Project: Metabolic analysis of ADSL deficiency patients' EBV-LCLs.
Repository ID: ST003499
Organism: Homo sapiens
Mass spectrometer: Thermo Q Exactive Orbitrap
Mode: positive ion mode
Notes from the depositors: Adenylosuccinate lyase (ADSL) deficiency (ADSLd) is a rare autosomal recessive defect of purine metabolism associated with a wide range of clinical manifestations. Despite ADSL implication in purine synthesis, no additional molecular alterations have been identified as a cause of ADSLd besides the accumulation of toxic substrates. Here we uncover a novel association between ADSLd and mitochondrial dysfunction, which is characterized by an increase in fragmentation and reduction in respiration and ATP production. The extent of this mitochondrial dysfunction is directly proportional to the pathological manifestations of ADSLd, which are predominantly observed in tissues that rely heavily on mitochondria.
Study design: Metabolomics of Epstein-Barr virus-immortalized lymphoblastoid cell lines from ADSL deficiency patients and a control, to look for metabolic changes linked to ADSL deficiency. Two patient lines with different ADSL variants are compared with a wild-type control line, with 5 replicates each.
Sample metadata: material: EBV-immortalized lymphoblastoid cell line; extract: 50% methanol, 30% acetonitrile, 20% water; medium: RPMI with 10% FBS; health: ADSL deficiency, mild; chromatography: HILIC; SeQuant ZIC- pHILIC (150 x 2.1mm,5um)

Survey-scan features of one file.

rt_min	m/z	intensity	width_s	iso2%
9.63	132.081	1.8e6	18	-
9.68	132.077	5.0e8	8	-
9.68	156.077	1.8e7	9	-
9.68	133.074	5.2e6	9	-
9.68	343.164	1.5e6	14	-
9.70	154.059	1.1e6	14	-
9.72	133.080	2.4e7	14	-
9.72	132.072	4.0e6	8	-
9.72	132.082	3.5e6	14	-
9.72	132.061	2.0e6	20	-
9.72	114.066	1.3e6	15	-
9.72	104.107	9.4e5	13	-
9.74	129.066	4.8e6	6	-
9.74	132.092	1.5e6	13	-
9.76	125.071	2.3e6	52	-
9.76	110.071	2.3e6	13	-
9.78	90.055	8.0e6	9	-
9.78	148.097	1.9e6	179	-
9.80	258.110	2.9e7	15	1
9.80	280.092	3.4e6	14	-
9.80	110.027	1.8e6	5	-
9.82	156.077	2.3e7	21	-
9.87	129.066	1.1e7	11	1
9.87	110.071	2.6e6	16	-
9.87	88.076	1.3e6	10	-
9.89	110.027	4.3e6	11	4
9.89	157.080	1.5e6	28	15
9.95	171.113	1.3e7	8	-
9.95	116.071	1.8e6	73	-
9.95	141.114	9.5e5	49	-
9.97	128.954	1.3e6	26	-
10.01	171.113	1.2e7	6	-
10.01	166.098	3.4e6	21	-
10.08	147.076	1.3e8	5	-
10.08	84.044	1.8e6	5	-
10.10	170.058	4.1e6	17	-
10.12	216.067	1.1e6	39	-
10.14	171.113	1.1e7	12	-
10.14	445.165	2.0e6	25	11
10.14	88.076	1.1e6	29	-
10.16	83.060	6.2e6	15	-
10.16	147.095	2.3e6	12	-
10.16	147.066	1.2e6	10	-
10.16	402.128	1.1e6	20	-
10.18	101.071	1.4e7	116	-
10.18	147.084	1.3e6	14	-
10.18	102.055	1.3e6	16	-
10.18	152.032	1.2e6	14	-
10.20	191.040	2.7e6	19	-
10.20	151.048	2.1e6	14	-
10.20	337.109	9.8e5	14	-
10.22	147.076	4.8e8	15	1
10.22	130.050	2.6e8	15	1
10.22	148.080	2.7e7	14	-
10.22	171.076	2.5e7	16	-
10.22	146.093	2.3e7	14	-
10.22	84.044	7.9e6	15	-
10.22	148.073	3.6e6	15	-
10.22	315.127	2.0e6	14	-
10.24	169.058	2.8e7	14	-
10.24	131.053	1.4e7	15	-
10.24	358.164	4.4e6	14	3
10.24	185.032	1.6e6	14	-
10.28	147.071	2.3e6	10	-
10.30	133.061	2.0e7	11	1
10.30	83.060	5.6e6	26	-
10.30	139.018	1.1e6	33	-
10.32	90.055	3.1e6	5	-
10.32	155.043	1.7e6	11	-
10.32	130.046	9.3e5	6	-
10.35	124.087	7.6e6	58	-
10.35	177.025	1.2e6	13	-
10.41	104.071	1.9e7	8	-
10.43	132.077	3.3e6	8	-
10.47	90.055	1.3e7	11	-
10.47	171.113	1.2e7	18	-
10.47	139.018	1.3e6	18	-
10.49	104.071	2.6e7	8	1
10.49	86.060	2.7e6	15	-
10.49	87.044	2.6e6	11	-
10.49	128.954	1.1e6	10	-
10.51	88.076	1.1e6	13	-
10.54	90.055	8.5e6	6	-
10.56	348.070	7.0e6	14	2
10.56	146.980	3.4e6	50	-
10.60	315.158	1.6e6	34	-
10.60	559.158	1.4e6	11	-
10.62	144.982	7.5e6	59	-
10.62	352.055	9.5e5	17	-
10.64	76.039	1.5e6	6	-
10.64	118.061	1.1e6	5	-
10.66	308.091	9.3e7	12	4
10.66	330.073	8.3e6	13	5
10.66	179.049	1.3e6	12	-
10.68	171.113	1.0e7	9	-
10.68	519.179	2.0e6	10	8
10.70	212.095	1.1e8	62	5
10.70	359.148	1.1e6	11	-
10.72	148.060	2.1e8	9	1
10.72	130.050	4.4e7	10	-
